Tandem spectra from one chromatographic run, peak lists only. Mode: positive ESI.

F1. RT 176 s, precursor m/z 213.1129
125.985 | 14
131.927 | 11
133.969 | 8
153.096 | 8
154.125 | 8
178.066 | 7
195.110 | 11
213.110 | 100

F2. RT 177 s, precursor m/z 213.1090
79.022 | 5
109.099 | 5
124.904 | 9
125.984 | 11
143.052 | 7
143.994 | 7
149.934 | 11
156.975 | 5
203.970 | 7
213.109 | 100

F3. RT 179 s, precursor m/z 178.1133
119.050 | 100
141.949 | 23
143.084 | 20
150.016 | 18
158.966 | 23
159.117 | 21
172.077 | 25

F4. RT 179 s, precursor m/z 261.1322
85.098 | 77
186.924 | 51
205.052 | 49
206.981 | 49
215.130 | 51
223.029 | 47
225.147 | 49
237.906 | 100
243.124 | 49
245.213 | 65

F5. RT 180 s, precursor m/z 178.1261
107.062 | 5
119.049 | 30
120.053 | 6
121.098 | 4
136.931 | 9
155.974 | 5
159.992 | 4
162.085 | 5
178.123 | 100

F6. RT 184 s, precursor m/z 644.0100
224.967 | 5
349.076 | 6
582.022 | 7
602.022 | 21
603.028 | 10
641.000 | 28
641.509 | 8
641.732 | 7
642.296 | 8
644.009 | 100

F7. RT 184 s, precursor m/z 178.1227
89.062 | 7
96.015 | 9
102.989 | 9
119.049 | 33
120.056 | 10
132.888 | 10
136.936 | 8
160.976 | 8
178.121 | 100

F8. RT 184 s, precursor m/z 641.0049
247.899 | 17
253.073 | 25
289.062 | 17
418.821 | 17
574.243 | 24
593.299 | 17
602.019 | 100
619.955 | 27
620.906 | 22
640.999 | 73

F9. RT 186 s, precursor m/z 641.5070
114.115 | 100
199.006 | 81
258.986 | 76
259.018 | 83
325.963 | 71
351.960 | 71
539.999 | 79
579.945 | 76
602.011 | 88
641.502 | 95

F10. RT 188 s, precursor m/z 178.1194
91.053 | 12
92.055 | 4
114.969 | 4
118.920 | 6
119.048 | 24
119.085 | 5
132.097 | 4
178.122 | 100

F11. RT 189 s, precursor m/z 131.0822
78.994 | 10
84.081 | 7
86.096 | 9
86.977 | 9
88.949 | 12
122.016 | 6
125.004 | 6
131.086 | 100

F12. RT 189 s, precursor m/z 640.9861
147.982 | 62
191.971 | 79
260.217 | 93
272.940 | 69
361.075 | 76
374.987 | 62
534.414 | 79
562.006 | 81
582.036 | 98
602.025 | 100

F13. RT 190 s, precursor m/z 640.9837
184.959 | 38
204.967 | 42
265.786 | 40
352.904 | 45
361.019 | 46
397.007 | 44
414.211 | 40
499.999 | 40
602.031 | 100
621.984 | 40

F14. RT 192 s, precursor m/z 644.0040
311.945 | 5
451.013 | 5
531.925 | 5
546.824 | 5
602.024 | 16
622.030 | 5
640.997 | 29
641.504 | 9
642.023 | 5
644.007 | 100

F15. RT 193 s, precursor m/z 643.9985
165.939 | 20
314.798 | 21
397.967 | 25
522.010 | 22
540.013 | 23
546.233 | 29
634.316 | 21
640.997 | 100
641.337 | 26
641.496 | 55

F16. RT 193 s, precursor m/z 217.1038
96.934 | 4
131.978 | 8
133.923 | 6
157.182 | 5
165.124 | 4
176.935 | 5
194.940 | 12
198.176 | 4
201.078 | 5
217.104 | 100

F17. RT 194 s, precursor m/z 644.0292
154.986 | 46
403.244 | 51
431.404 | 46
540.010 | 75
575.895 | 45
596.121 | 49
602.021 | 100
641.008 | 63
641.336 | 61
642.333 | 78

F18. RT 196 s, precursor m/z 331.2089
98.983 | 13
112.081 | 9
137.007 | 8
142.949 | 11
172.956 | 9
184.946 | 9
184.992 | 8
209.136 | 10
307.212 | 9
331.211 | 100

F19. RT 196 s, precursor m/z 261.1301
77.004 | 7
91.051 | 6
99.984 | 6
102.972 | 7
113.059 | 7
120.975 | 7
168.980 | 6
181.082 | 17
238.811 | 8
261.128 | 100

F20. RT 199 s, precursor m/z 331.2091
149.054 | 1
160.127 | 1
200.898 | 1
215.083 | 1
219.074 | 1
222.139 | 1
255.172 | 1
328.707 | 1
329.196 | 11
331.209 | 100

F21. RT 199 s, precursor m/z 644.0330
168.860 | 17
241.052 | 14
294.937 | 21
337.093 | 13
518.965 | 19
598.896 | 17
602.021 | 42
605.969 | 20
641.000 | 100
641.351 | 14

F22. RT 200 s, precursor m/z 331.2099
79.059 | 1
211.138 | 1
217.071 | 1
222.994 | 1
248.096 | 1
267.143 | 1
294.976 | 1
328.754 | 1
329.194 | 12
331.208 | 100

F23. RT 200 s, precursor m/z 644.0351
87.099 | 32
229.018 | 31
263.826 | 37
419.792 | 38
431.269 | 32
593.394 | 32
602.018 | 100
640.965 | 39
641.005 | 85
641.181 | 33

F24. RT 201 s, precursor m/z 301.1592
107.072 | 16
194.992 | 10
204.937 | 10
214.137 | 10
217.958 | 12
230.142 | 10
282.022 | 14
284.186 | 10
299.110 | 14
301.158 | 100

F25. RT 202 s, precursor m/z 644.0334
200.920 | 30
260.982 | 29
323.022 | 37
512.947 | 29
519.828 | 31
602.012 | 67
602.177 | 39
639.967 | 36
641.002 | 100
641.501 | 31

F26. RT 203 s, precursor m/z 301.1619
118.095 | 8
155.191 | 9
166.945 | 7
177.093 | 7
194.939 | 10
209.046 | 8
279.083 | 7
283.179 | 10
299.093 | 7
301.159 | 100

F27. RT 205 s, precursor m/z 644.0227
115.960 | 33
297.109 | 40
468.975 | 39
540.000 | 38
544.118 | 39
602.024 | 100
640.917 | 37
641.006 | 95
641.493 | 45
642.000 | 58

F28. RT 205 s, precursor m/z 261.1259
89.057 | 86
131.087 | 57
149.014 | 100
153.000 | 95
166.944 | 73
182.935 | 76
196.901 | 59
217.972 | 84
219.017 | 95
244.994 | 59

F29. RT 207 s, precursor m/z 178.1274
104.008 | 19
118.920 | 16
119.048 | 100
134.954 | 20
135.864 | 19
137.917 | 20
151.075 | 21
154.942 | 17
156.983 | 30
169.004 | 27

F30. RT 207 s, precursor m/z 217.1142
87.048 | 82
134.893 | 49
148.937 | 100
150.971 | 44
151.074 | 64
152.971 | 100
156.091 | 56
160.045 | 59
194.995 | 46
213.037 | 54

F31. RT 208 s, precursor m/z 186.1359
99.059 | 8
121.068 | 6
127.092 | 15
127.109 | 6
145.104 | 32
145.927 | 9
145.945 | 9
163.115 | 100
164.120 | 10
181.949 | 7

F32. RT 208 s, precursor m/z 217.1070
91.052 | 68
145.099 | 51
158.925 | 51
174.033 | 73
184.958 | 59
186.905 | 54
210.059 | 54
210.950 | 61
211.024 | 100
214.015 | 76

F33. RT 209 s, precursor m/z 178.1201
77.878 | 8
118.042 | 7
118.919 | 9
119.049 | 36
140.999 | 7
142.966 | 5
143.969 | 9
159.078 | 6
161.092 | 6
178.122 | 100

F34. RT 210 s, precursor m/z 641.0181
162.947 | 40
190.923 | 38
350.140 | 38
400.978 | 38
412.452 | 42
435.994 | 40
486.985 | 48
518.013 | 38
555.382 | 35
602.030 | 100

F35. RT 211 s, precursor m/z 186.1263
75.027 | 15
98.985 | 9
127.094 | 39
128.097 | 12
145.077 | 10
145.104 | 91
163.116 | 100
164.118 | 12
181.130 | 10
186.127 | 21

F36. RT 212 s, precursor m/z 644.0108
192.943 | 11
241.038 | 9
249.926 | 8
320.124 | 12
518.034 | 10
589.197 | 10
602.019 | 16
622.024 | 8
641.478 | 9
644.008 | 100

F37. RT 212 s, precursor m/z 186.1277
75.025 | 13
95.017 | 8
99.064 | 14
110.107 | 7
125.095 | 7
127.092 | 26
145.101 | 22
145.926 | 7
163.115 | 100
163.939 | 10

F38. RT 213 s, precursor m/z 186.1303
79.022 | 10
127.092 | 30
128.095 | 13
145.105 | 73
163.115 | 100
164.116 | 9
167.043 | 9
169.019 | 7
181.125 | 9
186.131 | 33

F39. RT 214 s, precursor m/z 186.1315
79.019 | 10
127.095 | 33
145.104 | 95
145.928 | 10
146.108 | 22
163.114 | 100
168.104 | 7
180.996 | 9
181.125 | 8
186.131 | 50

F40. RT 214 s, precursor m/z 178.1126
91.054 | 100
119.049 | 80
140.912 | 30
147.056 | 33
153.982 | 24
158.965 | 21

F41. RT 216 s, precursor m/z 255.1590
89.058 | 10
133.086 | 10
149.128 | 8
151.090 | 8
162.900 | 10
202.210 | 8
215.201 | 9
219.117 | 10
239.148 | 19
255.159 | 100

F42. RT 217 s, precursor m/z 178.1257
91.051 | 9
119.047 | 25
132.001 | 6
133.085 | 6
146.961 | 8
178.122 | 100

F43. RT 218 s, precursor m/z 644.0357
124.080 | 19
165.062 | 19
200.022 | 21
278.080 | 17
410.940 | 26
587.596 | 21
591.229 | 17
602.025 | 32
640.998 | 100
641.512 | 33

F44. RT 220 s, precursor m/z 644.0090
153.096 | 10
195.114 | 9
229.919 | 10
338.002 | 10
368.834 | 9
604.887 | 9
641.009 | 22
641.508 | 11
642.341 | 11
644.012 | 100

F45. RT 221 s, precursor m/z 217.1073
78.013 | 14
124.942 | 8
155.037 | 8
162.990 | 10
166.944 | 6
194.936 | 8
194.970 | 6
217.104 | 100

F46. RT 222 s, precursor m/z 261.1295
129.066 | 5
157.145 | 4
162.975 | 4
169.039 | 5
186.933 | 5
188.940 | 7
200.094 | 7
240.128 | 11
259.112 | 4
261.129 | 100

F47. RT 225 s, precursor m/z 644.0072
243.940 | 14
296.092 | 10
384.030 | 10
466.494 | 11
533.066 | 13
566.605 | 10
595.957 | 13
602.020 | 11
641.002 | 25
644.012 | 100

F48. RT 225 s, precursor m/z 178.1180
94.900 | 51
116.976 | 49
118.919 | 34
119.050 | 100
159.000 | 43
166.955 | 64

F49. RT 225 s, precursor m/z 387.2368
77.006 | 5
155.968 | 5
164.985 | 5
216.183 | 5
315.145 | 6
336.014 | 7
369.141 | 6
385.073 | 4
385.293 | 7
387.235 | 100

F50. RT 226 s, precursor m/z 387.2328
81.069 | 7
132.969 | 4
133.105 | 5
270.963 | 4
273.858 | 5
352.202 | 5
360.863 | 4
361.107 | 4
383.808 | 5
387.234 | 100

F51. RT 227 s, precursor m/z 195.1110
89.059 | 66
99.034 | 43
104.983 | 51
117.941 | 61
133.083 | 82
135.052 | 100
151.051 | 70
175.936 | 51
177.077 | 41
177.105 | 54

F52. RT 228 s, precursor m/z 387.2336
121.062 | 9
123.081 | 10
154.951 | 9
224.116 | 8
261.228 | 9
281.127 | 9
312.975 | 8
371.232 | 8
385.256 | 8
387.234 | 100

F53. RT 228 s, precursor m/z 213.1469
97.102 | 12
131.933 | 5
137.964 | 7
149.135 | 7
157.083 | 6
170.190 | 5
172.968 | 6
190.003 | 7
205.091 | 5
213.145 | 100

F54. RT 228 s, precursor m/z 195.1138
89.056 | 5
95.050 | 8
125.037 | 5
135.046 | 15
139.053 | 14
153.070 | 5
157.034 | 5
165.072 | 6
178.109 | 8
195.116 | 100

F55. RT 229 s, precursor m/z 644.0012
314.251 | 13
447.884 | 8
473.523 | 8
499.079 | 8
521.993 | 8
537.008 | 10
546.989 | 11
602.024 | 18
641.007 | 18
644.010 | 100

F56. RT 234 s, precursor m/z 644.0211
135.012 | 5
185.952 | 5
229.054 | 5
324.952 | 8
479.096 | 6
526.944 | 6
561.061 | 5
630.274 | 6
641.003 | 21
644.013 | 100

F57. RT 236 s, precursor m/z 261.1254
91.055 | 22
101.001 | 19
138.986 | 21
156.997 | 28
182.091 | 24
184.024 | 20
187.149 | 17
200.097 | 100
235.064 | 31
238.121 | 26

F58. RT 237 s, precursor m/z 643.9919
136.919 | 42
157.020 | 38
269.942 | 44
537.024 | 40
558.020 | 37
581.996 | 37
582.790 | 48
599.439 | 33
602.013 | 37
641.005 | 100

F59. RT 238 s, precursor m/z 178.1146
98.985 | 30
114.973 | 28
116.060 | 45
118.069 | 35
119.049 | 100
119.086 | 23
133.018 | 31
140.997 | 35
144.069 | 42
155.970 | 30

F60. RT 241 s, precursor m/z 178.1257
74.931 | 14
97.993 | 10
119.049 | 26
132.002 | 9
132.099 | 6
133.016 | 9
136.925 | 7
178.123 | 100

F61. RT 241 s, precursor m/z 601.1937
117.092 | 8
223.011 | 7
238.855 | 9
365.125 | 10
391.114 | 9
554.191 | 9
554.986 | 7
577.960 | 7
599.120 | 9
601.190 | 100

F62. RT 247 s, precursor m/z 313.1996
83.044 | 6
88.040 | 6
97.063 | 10
191.055 | 5
225.093 | 6
248.902 | 8
251.122 | 7
281.167 | 5
311.253 | 6
313.199 | 100

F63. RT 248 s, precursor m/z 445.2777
111.081 | 5
179.058 | 6
283.275 | 8
287.161 | 5
357.249 | 5
408.848 | 6
443.013 | 5
443.249 | 13
443.306 | 8
445.280 | 100

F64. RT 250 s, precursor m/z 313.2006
131.072 | 9
139.113 | 6
167.106 | 7
170.190 | 9
176.942 | 6
222.032 | 7
228.145 | 6
270.102 | 11
294.220 | 13
313.197 | 100

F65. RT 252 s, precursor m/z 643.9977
95.051 | 46
133.072 | 40
209.088 | 40
300.040 | 51
308.997 | 41
552.997 | 49
578.944 | 44
600.136 | 46
602.019 | 100
641.014 | 87

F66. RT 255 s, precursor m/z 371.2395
125.024 | 10
153.979 | 9
171.061 | 9
337.044 | 9
339.992 | 8
349.005 | 22
350.979 | 10
353.184 | 9
369.231 | 12
371.242 | 100

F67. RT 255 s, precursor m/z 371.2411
101.064 | 7
123.078 | 7
168.069 | 10
215.933 | 8
220.139 | 8
281.154 | 7
289.984 | 7
356.245 | 8
369.304 | 8
371.243 | 100

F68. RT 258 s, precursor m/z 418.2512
118.990 | 43
149.022 | 21
163.985 | 23
198.131 | 25
313.200 | 30
319.066 | 22
358.194 | 22
375.026 | 21
403.141 | 21
418.248 | 100

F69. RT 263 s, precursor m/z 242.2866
91.058 | 8
95.085 | 8
165.973 | 11
180.108 | 7
185.084 | 7
215.139 | 8
223.167 | 11
225.100 | 6
231.053 | 7
242.285 | 100

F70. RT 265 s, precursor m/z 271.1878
117.068 | 4
124.091 | 5
131.047 | 5
235.123 | 5
236.237 | 5
248.901 | 5
252.099 | 5
253.186 | 10
254.253 | 16
271.187 | 100

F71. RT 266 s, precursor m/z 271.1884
85.067 | 5
95.014 | 8
210.836 | 5
237.918 | 7
253.216 | 7
254.264 | 13
257.003 | 7
271.185 | 100

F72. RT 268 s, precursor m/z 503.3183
157.079 | 5
173.011 | 7
297.110 | 7
317.085 | 6
433.898 | 5
483.345 | 8
485.783 | 6
499.002 | 7
501.274 | 7
503.318 | 100

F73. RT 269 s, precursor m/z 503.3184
133.971 | 5
173.127 | 6
231.984 | 6
313.153 | 5
335.838 | 5
442.029 | 6
455.885 | 5
468.799 | 6
472.050 | 7
503.316 | 100

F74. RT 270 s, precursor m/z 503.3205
117.089 | 3
220.105 | 3
221.152 | 4
430.662 | 4
439.105 | 5
450.004 | 3
462.457 | 4
467.216 | 3
485.341 | 4
503.317 | 100

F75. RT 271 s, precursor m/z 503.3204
172.951 | 5
205.121 | 6
266.780 | 5
312.205 | 8
347.102 | 9
356.165 | 6
414.997 | 5
444.307 | 6
501.273 | 5
503.318 | 100

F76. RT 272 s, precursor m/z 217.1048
105.069 | 8
123.081 | 5
147.125 | 10
159.088 | 6
171.108 | 6
203.019 | 5
217.105 | 100

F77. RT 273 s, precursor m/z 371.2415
113.024 | 14
161.135 | 15
231.145 | 18
236.164 | 14
276.988 | 12
318.001 | 12
339.717 | 12
349.004 | 23
358.006 | 17
371.241 | 100

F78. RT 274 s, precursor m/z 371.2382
118.085 | 8
218.204 | 9
289.990 | 8
295.145 | 10
330.202 | 9
331.979 | 16
335.974 | 9
349.000 | 22
356.239 | 8
371.243 | 100

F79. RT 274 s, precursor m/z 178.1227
91.055 | 11
119.049 | 16
121.064 | 6
136.933 | 5
178.124 | 100

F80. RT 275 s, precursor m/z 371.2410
121.071 | 5
212.914 | 5
229.921 | 6
247.935 | 6
248.920 | 7
327.985 | 4
329.195 | 4
349.008 | 7
369.243 | 5
371.239 | 100

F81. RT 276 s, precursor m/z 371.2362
107.084 | 5
135.951 | 6
148.123 | 5
149.118 | 6
176.112 | 5
181.132 | 6
229.162 | 5
339.250 | 5
369.239 | 5
371.241 | 100

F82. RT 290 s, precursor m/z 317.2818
107.083 | 9
112.954 | 8
151.118 | 9
162.097 | 7
230.250 | 12
256.262 | 45
257.269 | 12
280.072 | 8
301.211 | 10
317.281 | 100

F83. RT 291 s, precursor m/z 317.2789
88.075 | 8
113.063 | 6
129.072 | 6
158.924 | 6
230.249 | 18
256.266 | 25
257.237 | 9
257.265 | 16
269.071 | 6
317.280 | 100

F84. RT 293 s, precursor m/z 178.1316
91.055 | 46
119.051 | 100
120.088 | 28
136.929 | 51
137.095 | 29
172.949 | 62

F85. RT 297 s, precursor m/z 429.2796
112.084 | 46
120.082 | 82
159.004 | 66
225.056 | 46
239.032 | 46
328.145 | 46
333.167 | 48
386.966 | 48
391.021 | 100
413.132 | 86

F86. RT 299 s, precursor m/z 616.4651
212.914 | 58
227.925 | 60
228.910 | 55
229.921 | 52
245.936 | 100
247.934 | 83
269.936 | 58
287.948 | 62
393.967 | 51
616.469 | 52

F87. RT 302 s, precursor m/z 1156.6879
232.089 | 25
425.239 | 15
443.254 | 30
488.282 | 15
538.323 | 26
556.330 | 17
669.420 | 22
801.481 | 15
945.533 | 25
1156.684 | 100

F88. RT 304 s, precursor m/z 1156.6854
212.163 | 35
443.249 | 13
488.266 | 21
538.323 | 27
556.336 | 14
601.356 | 13
669.415 | 33
945.528 | 20
946.541 | 12
1156.685 | 100

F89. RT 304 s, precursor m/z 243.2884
85.099 | 42
113.135 | 15
243.287 | 100

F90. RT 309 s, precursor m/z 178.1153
91.054 | 51
119.043 | 100
135.921 | 32
136.929 | 44
160.083 | 17
161.134 | 27

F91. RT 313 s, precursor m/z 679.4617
89.060 | 9
363.100 | 9
486.236 | 9
495.257 | 12
496.251 | 8
505.679 | 16
568.490 | 8
627.071 | 10
676.354 | 8
679.465 | 100

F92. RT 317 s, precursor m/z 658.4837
115.074 | 6
117.090 | 100
175.133 | 58
176.138 | 6
233.178 | 43
234.178 | 6
291.213 | 31
349.256 | 8
407.296 | 5
658.481 | 15

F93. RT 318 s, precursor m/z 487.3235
99.077 | 4
101.095 | 4
179.018 | 5
179.069 | 5
355.213 | 4
365.144 | 8
383.154 | 12
445.271 | 10
485.082 | 5
487.325 | 100

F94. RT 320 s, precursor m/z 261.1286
89.057 | 8
149.063 | 7
160.017 | 8
183.116 | 8
216.071 | 7
261.131 | 100

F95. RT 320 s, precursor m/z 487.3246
108.042 | 5
135.119 | 5
283.078 | 8
385.206 | 7
404.007 | 6
413.140 | 5
424.181 | 7
442.212 | 7
485.312 | 8
487.325 | 100

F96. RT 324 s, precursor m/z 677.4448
161.132 | 7
265.153 | 6
280.065 | 5
335.168 | 5
366.303 | 8
560.265 | 6
607.402 | 5
663.444 | 6
675.507 | 6
677.445 | 100

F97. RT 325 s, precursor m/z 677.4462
117.091 | 10
140.070 | 6
199.999 | 7
220.129 | 9
281.116 | 6
558.031 | 7
660.130 | 6
674.415 | 6
675.253 | 6
677.446 | 100

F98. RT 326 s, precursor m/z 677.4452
173.135 | 6
231.063 | 8
293.182 | 7
295.098 | 6
300.134 | 7
357.036 | 6
360.784 | 10
636.020 | 6
663.455 | 13
677.443 | 100

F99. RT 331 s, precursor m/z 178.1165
91.051 | 26
119.052 | 100
149.025 | 36
158.942 | 28

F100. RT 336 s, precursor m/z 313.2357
141.094 | 7
179.146 | 5
231.175 | 5
251.190 | 5
268.101 | 8
268.235 | 5
270.920 | 5
293.211 | 9
301.922 | 5
313.237 | 100

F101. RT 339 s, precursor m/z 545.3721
145.076 | 4
158.128 | 5
183.080 | 6
188.003 | 4
440.331 | 5
449.172 | 4
458.185 | 6
488.972 | 4
503.314 | 4
545.366 | 100

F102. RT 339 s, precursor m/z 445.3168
124.010 | 7
130.112 | 9
150.099 | 5
214.951 | 5
222.888 | 5
260.149 | 5
384.255 | 7
385.247 | 5
428.219 | 6
445.317 | 100

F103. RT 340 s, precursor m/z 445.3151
159.115 | 5
195.199 | 4
255.163 | 4
311.214 | 5
385.259 | 4
395.836 | 5
401.157 | 4
443.290 | 4
445.311 | 100

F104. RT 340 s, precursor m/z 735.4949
173.044 | 11
367.071 | 11
371.176 | 11
381.244 | 11
441.202 | 11
496.097 | 11
528.021 | 10
619.338 | 10
715.544 | 10
735.487 | 100

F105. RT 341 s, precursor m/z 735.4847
86.096 | 6
133.101 | 5
248.941 | 6
267.037 | 5
282.029 | 5
325.053 | 5
337.217 | 5
465.043 | 6
697.122 | 5
735.486 | 100

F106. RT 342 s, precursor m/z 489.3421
173.064 | 5
175.146 | 6
177.169 | 6
265.228 | 7
321.028 | 4
356.296 | 4
398.316 | 5
460.205 | 3
481.790 | 4
489.338 | 100

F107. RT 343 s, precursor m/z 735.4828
219.217 | 6
311.237 | 6
318.794 | 6
427.154 | 7
589.434 | 7
629.342 | 6
639.945 | 7
692.025 | 7
731.515 | 8
735.489 | 100

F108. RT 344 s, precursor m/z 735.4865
121.064 | 6
163.142 | 5
239.947 | 6
379.188 | 6
391.239 | 7
391.300 | 7
648.603 | 6
695.059 | 7
732.543 | 7
735.491 | 100

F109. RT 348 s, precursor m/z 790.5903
175.126 | 9
201.051 | 7
273.177 | 8
275.948 | 7
291.211 | 9
505.299 | 6
774.476 | 7
780.431 | 7
789.035 | 7
790.595 | 100

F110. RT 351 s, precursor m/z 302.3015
96.089 | 6
123.082 | 8
185.074 | 5
201.127 | 5
207.835 | 6
282.277 | 6
284.295 | 10
285.296 | 5
292.188 | 7
302.304 | 100

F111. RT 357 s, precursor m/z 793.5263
117.091 | 8
309.208 | 6
419.225 | 7
427.180 | 6
469.036 | 7
475.063 | 6
620.405 | 7
669.995 | 6
791.597 | 8
793.526 | 100

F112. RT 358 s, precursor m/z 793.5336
76.981 | 6
149.096 | 6
229.129 | 7
255.136 | 7
378.915 | 6
554.986 | 6
577.015 | 9
629.527 | 6
789.678 | 6
793.530 | 100

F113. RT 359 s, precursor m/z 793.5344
90.095 | 9
231.251 | 9
289.182 | 7
433.264 | 8
568.315 | 6
671.354 | 9
713.932 | 6
779.778 | 8
790.606 | 8
793.532 | 100

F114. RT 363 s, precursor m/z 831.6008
101.098 | 16
115.073 | 15
117.089 | 82
175.132 | 100
233.175 | 60
291.216 | 34
349.257 | 25
465.344 | 30
684.985 | 22
831.609 | 50

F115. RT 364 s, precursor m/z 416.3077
117.091 | 100
119.082 | 12
141.088 | 8
146.110 | 32
172.104 | 8
172.994 | 9
175.137 | 54
233.175 | 13
261.234 | 11
353.194 | 10

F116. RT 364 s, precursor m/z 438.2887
83.086 | 8
123.078 | 7
151.093 | 8
152.999 | 8
157.096 | 7
170.087 | 7
313.197 | 13
331.233 | 8
404.308 | 7
438.289 | 100

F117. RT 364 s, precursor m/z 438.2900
101.059 | 6
129.094 | 6
133.086 | 9
257.077 | 6
282.068 | 6
327.806 | 7
368.272 | 7
390.328 | 8
404.978 | 7
438.291 | 100

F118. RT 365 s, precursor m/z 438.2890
87.041 | 6
117.094 | 6
213.073 | 5
245.046 | 7
277.176 | 4
298.793 | 4
307.217 | 7
328.803 | 5
419.201 | 8
438.287 | 100

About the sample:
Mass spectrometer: maXis
Study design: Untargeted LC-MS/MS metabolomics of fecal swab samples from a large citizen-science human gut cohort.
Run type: blank
Study: AmericanGut3K dataset
